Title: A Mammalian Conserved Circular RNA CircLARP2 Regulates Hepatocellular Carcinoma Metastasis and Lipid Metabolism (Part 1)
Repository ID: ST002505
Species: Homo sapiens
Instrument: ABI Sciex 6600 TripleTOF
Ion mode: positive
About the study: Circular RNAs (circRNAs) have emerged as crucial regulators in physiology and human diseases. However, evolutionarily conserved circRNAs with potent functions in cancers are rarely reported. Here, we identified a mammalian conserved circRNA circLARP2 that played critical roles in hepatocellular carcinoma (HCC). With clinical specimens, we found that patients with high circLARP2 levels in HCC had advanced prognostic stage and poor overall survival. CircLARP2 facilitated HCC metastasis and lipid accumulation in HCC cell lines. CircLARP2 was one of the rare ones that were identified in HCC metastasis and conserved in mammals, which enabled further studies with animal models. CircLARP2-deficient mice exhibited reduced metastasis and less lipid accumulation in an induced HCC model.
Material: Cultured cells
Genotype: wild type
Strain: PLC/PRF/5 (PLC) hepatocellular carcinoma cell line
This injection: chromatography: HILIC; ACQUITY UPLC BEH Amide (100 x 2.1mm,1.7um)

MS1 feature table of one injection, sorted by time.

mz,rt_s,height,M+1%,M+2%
570.2556,87,1.8e6,-,-
423.2730,87,1.8e6,-,-
237.1380,88,1.4e7,18,-
468.3313,88,8.0e6,32,-
522.3180,88,6.3e6,33,-
526.2918,89,1.8e7,34,6
358.9791,89,4.3e6,-,-
228.2680,89,2.8e6,18,-
268.2628,89,2.4e6,18,-
554.2866,90,6.7e6,34,9
516.3051,90,6.5e6,23,-
548.2739,90,3.1e6,41,-
360.9767,90,2.4e6,-,-
360.3464,90,2.4e6,23,-
413.2674,90,2.2e6,28,-
572.3335,91,5.8e6,31,-
566.3205,91,2.7e6,30,-
722.5033,91,1.8e6,55,-
544.3387,92,2.3e7,30,7
443.2395,92,2.1e7,25,-
466.3155,92,1.8e7,28,-
495.2567,92,1.1e7,34,5
459.2135,92,7.0e6,31,7
310.1582,92,3.6e6,23,-
314.3409,92,3.3e6,24,-
678.4774,92,2.5e6,41,13
452.2763,92,2.5e6,22,-
425.2134,92,2.4e6,24,-
548.3336,92,1.9e6,44,-
570.3543,93,1.8e7,33,7
532.3542,93,1.1e7,38,8
332.3304,93,9.5e6,22,-
502.2918,93,8.3e6,29,9
298.2734,93,7.3e6,20,-
398.3618,93,4.4e6,33,-
273.0903,93,3.7e6,27,-
634.4511,93,3.0e6,40,-
448.2895,93,2.3e6,13,-
598.3494,93,2.1e6,26,-
386.3256,94,6.2e6,26,-
530.2869,94,3.2e6,33,-
592.3362,94,1.9e6,32,17
284.2941,95,3.6e6,-,-
542.3207,95,2.0e6,30,-
520.3388,96,1.9e7,31,6
354.3359,96,1.2e7,24,2
343.3312,96,5.4e6,23,-
482.3236,96,4.0e6,28,-
590.4249,96,3.1e6,35,-
272.2941,97,1.5e7,18,2
280.2629,97,6.3e6,17,-
546.3987,97,2.4e6,32,-
424.3410,97,2.2e6,26,-
528.3077,98,2.3e6,26,-
412.3411,101,3.5e6,29,-
332.3152,102,1.4e7,21,2
508.3389,102,1.1e7,28,5
462.4144,102,4.8e6,27,-
264.2680,103,2.1e6,-,-
546.3546,104,8.8e6,31,-
466.3287,104,5.6e6,29,-
252.2680,104,2.7e6,-,-
300.2890,105,1.7e7,19,-
281.2944,105,1.2e7,-,-
440.3699,105,3.9e6,30,-
375.3209,105,2.8e6,-,-
644.4927,105,2.8e6,-,-
688.5191,105,2.3e6,-,-
396.3438,105,1.0e7,24,-
312.3252,106,9.3e6,23,-
443.2184,106,3.6e6,-,-
580.3595,106,2.5e6,21,41
706.5600,106,2.0e6,-,-
427.2444,107,1.6e7,28,-
422.2889,107,6.3e6,29,-
209.0804,108,5.9e6,-,-
536.3337,108,2.4e6,-,-
491.2304,108,2.0e6,-,-
424.3046,109,1.3e7,27,-
405.2623,109,3.6e6,32,-
600.4666,109,3.4e6,41,-
512.4147,109,3.4e6,-,-
478.3517,109,3.0e6,-,-
494.3832,109,2.4e6,-,-
508.2741,109,1.8e7,-,-
532.3529,109,1.6e7,18,-
444.4037,109,1.0e7,29,-
835.5309,109,8.9e6,58,22
337.2000,109,7.1e6,31,-
480.3674,109,6.9e6,23,-
398.2614,109,6.6e6,24,-
913.5413,109,5.8e6,-,-
495.2567,109,4.0e6,-,-
556.4406,109,3.7e6,-,-
508.3988,109,3.6e6,42,-
559.3810,109,2.7e6,-,-
586.4089,109,2.3e6,-,-
300.3253,110,1.9e6,-,-
572.3698,111,2.3e6,-,-
343.3310,111,2.2e6,-,-
341.2680,111,2.0e6,-,-
523.2446,112,2.9e7,33,8
524.3336,112,6.7e6,43,-
529.3263,112,5.7e6,-,-
558.3778,112,5.6e6,-,-
342.3724,112,3.7e6,-,-
509.2770,112,3.5e6,-,-
580.2907,112,2.4e6,-,-
504.3221,112,2.2e6,-,-
518.3207,113,2.1e7,31,-
372.2888,113,4.0e6,31,-
284.2941,113,3.4e6,-,-
338.3410,113,3.0e6,-,-
459.2473,113,2.7e6,-,-
478.3287,114,1.9e6,-,-
286.3097,115,1.3e7,18,-
422.3593,115,2.3e6,-,-
746.5606,115,2.1e6,-,-
534.2945,115,2.0e6,-,-
572.3314,115,2.7e6,-,-
550.3492,116,2.0e7,34,-
313.2729,116,2.5e6,-,-
560.3103,117,4.1e6,-,-
270.3149,117,3.1e6,-,-
914.5443,117,2.4e6,-,-
454.2919,118,8.0e6,23,-
346.3308,118,4.9e6,-,-
606.3067,118,3.7e6,33,-
504.3434,118,3.6e6,-,-
702.5348,118,3.1e6,-,-
468.3887,118,2.8e6,-,-
485.2639,118,2.7e6,30,-
550.4453,118,2.7e6,47,-
612.3236,118,1.9e6,-,-
279.1584,119,9.2e6,20,-
339.2887,119,4.0e6,25,-
628.2886,119,2.0e6,34,-
405.2625,120,1.8e6,-,-
427.2445,121,2.6e7,30,-
422.2890,121,1.3e7,31,-
256.2992,121,2.0e6,-,-
598.3857,121,2.0e6,36,-
443.2185,122,6.3e6,27,-
506.3833,122,4.0e6,28,-
658.5082,122,3.9e6,36,-
411.3573,122,2.8e6,32,-
503.3413,122,2.3e6,-,-
399.3936,122,2.3e6,-,-
478.3517,122,7.5e6,25,-
614.4823,122,6.8e6,27,-
336.3253,122,5.9e6,23,-
414.3568,122,4.9e6,24,-
434.3384,122,4.6e6,34,-
376.3177,122,4.5e6,27,-
354.1991,122,3.7e6,24,-
492.3675,122,3.2e6,33,-
242.2836,122,2.7e6,-,-
508.3023,123,3.4e6,34,-
344.3151,123,3.3e6,24,-
352.3201,123,3.0e6,-,-
367.2836,123,2.7e6,31,-
363.0974,123,2.2e6,25,-
480.3078,124,1.9e7,27,4
374.3025,124,2.0e6,19,-
360.3616,125,1.5e7,26,-
510.3546,125,4.2e6,30,-
502.2899,125,4.1e6,23,-
524.2713,125,2.7e6,26,-
372.3464,125,1.9e6,-,-
570.4562,126,4.7e6,36,-
548.3701,126,2.7e6,34,-
529.3561,127,1.4e7,22,-
666.4325,127,4.6e6,37,10
502.3263,127,2.9e6,22,-
408.2934,127,2.4e6,30,-
526.4302,128,4.0e6,27,-
498.2018,128,2.0e6,29,-
389.2677,132,1.6e7,26,4
398.2617,132,2.7e6,30,-
328.3204,132,2.1e6,23,-
502.3733,132,1.8e6,36,-
506.3598,133,1.1e7,30,-
302.2448,133,8.5e6,18,-
482.3602,133,7.6e6,25,4
482.4041,133,3.2e6,29,-
559.5187,133,2.5e6,41,-
364.2152,134,8.0e6,21,3
263.2365,134,7.6e6,19,-
460.2792,135,3.3e6,23,-
245.2260,135,2.6e6,23,-
438.2972,136,1.7e7,24,4
482.2613,136,2.3e6,23,-
438.3782,137,2.2e6,31,30
508.3760,138,5.5e6,31,5
536.3704,139,2.0e6,30,-
464.3131,141,5.4e6,27,4
430.2339,145,5.3e6,26,8
650.4381,145,5.1e6,37,9
226.1461,145,5.0e6,16,-
534.4510,145,4.5e6,35,7
